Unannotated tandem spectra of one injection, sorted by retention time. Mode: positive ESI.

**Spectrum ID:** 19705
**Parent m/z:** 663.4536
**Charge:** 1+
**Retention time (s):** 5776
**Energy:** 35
m/z (Th) & height \\
495.4193 & 5 \\
551.4402 & 42 \\
607.4163 & 100 \\
//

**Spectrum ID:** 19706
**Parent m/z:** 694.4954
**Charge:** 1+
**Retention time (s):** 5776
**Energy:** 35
m/z (Th) & height \\
607.2777 & 7 \\
663.4326 & 100 \\
//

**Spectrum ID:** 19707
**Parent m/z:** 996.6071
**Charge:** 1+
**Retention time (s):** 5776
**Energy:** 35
m/z (Th) & height \\
315.9391 & 5 \\
397.2103 & 5 \\
478.2659 & 6 \\
549.6242 & 10 \\
552.2040 & 4 \\
567.5676 & 3 \\
568.3363 & 4 \\
611.2581 & 3 \\
637.0536 & 3 \\
742.5708 & 4 \\
786.0792 & 9 \\
832.4932 & 12 \\
875.4611 & 3 \\
876.1951 & 41 \\
937.3896 & 4 \\
979.4036 & 28 \\
980.4319 & 100 \\
//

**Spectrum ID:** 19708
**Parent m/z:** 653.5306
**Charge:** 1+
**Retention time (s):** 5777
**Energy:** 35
m/z (Th) & height \\
214.7732 & 3 \\
349.3788 & 3 \\
362.0397 & 7 \\
389.2185 & 9 \\
403.2812 & 5 \\
407.0341 & 3 \\
431.3336 & 8 \\
471.5471 & 11 \\
491.3373 & 3 \\
523.7141 & 4 \\
541.4800 & 8 \\
567.6501 & 3 \\
604.2418 & 4 \\
617.7536 & 4 \\
623.4665 & 5 \\
635.6276 & 100 \\
636.3160 & 8 \\
637.5513 & 4 \\
//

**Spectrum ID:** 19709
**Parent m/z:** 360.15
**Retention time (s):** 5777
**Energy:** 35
m/z (Th) & height \\
121.0197 & 3 \\
134.1094 & 4 \\
134.8680 & 4 \\
137.0685 & 4 \\
199.0240 & 5 \\
207.2631 & 4 \\
233.1228 & 4 \\
247.2472 & 3 \\
251.1904 & 33 \\
265.3022 & 12 \\
269.9672 & 4 \\
288.8203 & 10 \\
317.3709 & 3 \\
324.3140 & 12 \\
325.0692 & 67 \\
340.8157 & 5 \\
342.3346 & 100 \\
343.3842 & 5 \\
//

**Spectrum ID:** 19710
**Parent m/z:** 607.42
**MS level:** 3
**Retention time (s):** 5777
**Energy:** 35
m/z (Th) & height \\
495.3440 & 25 \\
551.3162 & 100 \\
//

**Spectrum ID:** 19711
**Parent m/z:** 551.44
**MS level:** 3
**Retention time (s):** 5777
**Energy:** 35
m/z (Th) & height \\
495.3044 & 100 \\
//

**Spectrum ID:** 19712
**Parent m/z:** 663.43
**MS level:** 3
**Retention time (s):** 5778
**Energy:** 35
m/z (Th) & height \\
495.3661 & 5 \\
551.2986 & 44 \\
607.3788 & 100 \\
//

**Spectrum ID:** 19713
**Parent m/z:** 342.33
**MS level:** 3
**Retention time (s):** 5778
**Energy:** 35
m/z (Th) & height \\
120.0628 & 7 \\
121.0061 & 9 \\
133.0662 & 7 \\
136.9024 & 6 \\
159.0050 & 10 \\
172.9321 & 17 \\
179.9448 & 7 \\
194.1603 & 14 \\
216.3796 & 7 \\
233.0605 & 9 \\
234.3723 & 42 \\
248.0577 & 35 \\
251.2550 & 7 \\
252.3633 & 100 \\
282.1109 & 8 \\
288.2148 & 10 \\
300.9081 & 16 \\
324.1295 & 37 \\
//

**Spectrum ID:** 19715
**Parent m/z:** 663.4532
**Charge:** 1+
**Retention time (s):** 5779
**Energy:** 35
m/z (Th) & height \\
495.4486 & 6 \\
551.3057 & 58 \\
607.3251 & 100 \\
//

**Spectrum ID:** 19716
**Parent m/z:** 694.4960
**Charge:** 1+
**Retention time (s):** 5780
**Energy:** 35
m/z (Th) & height \\
607.2178 & 5 \\
663.4451 & 100 \\
//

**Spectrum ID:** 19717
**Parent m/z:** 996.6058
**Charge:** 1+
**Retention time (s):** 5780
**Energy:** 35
m/z (Th) & height \\
325.7700 & 3 \\
342.8047 & 6 \\
353.3702 & 13 \\
401.4359 & 8 \\
478.4240 & 9 \\
523.3511 & 5 \\
654.2468 & 14 \\
715.2944 & 11 \\
830.4824 & 7 \\
873.3083 & 5 \\
875.0100 & 4 \\
876.3365 & 30 \\
892.4659 & 5 \\
936.3989 & 13 \\
962.3380 & 12 \\
979.3572 & 47 \\
980.4183 & 100 \\
//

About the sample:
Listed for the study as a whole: food metagenome, blank sample
Acquired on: LTQ-FT (Thermo Fisher Scientific)
This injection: food: Honey; organism: food metagenome
Data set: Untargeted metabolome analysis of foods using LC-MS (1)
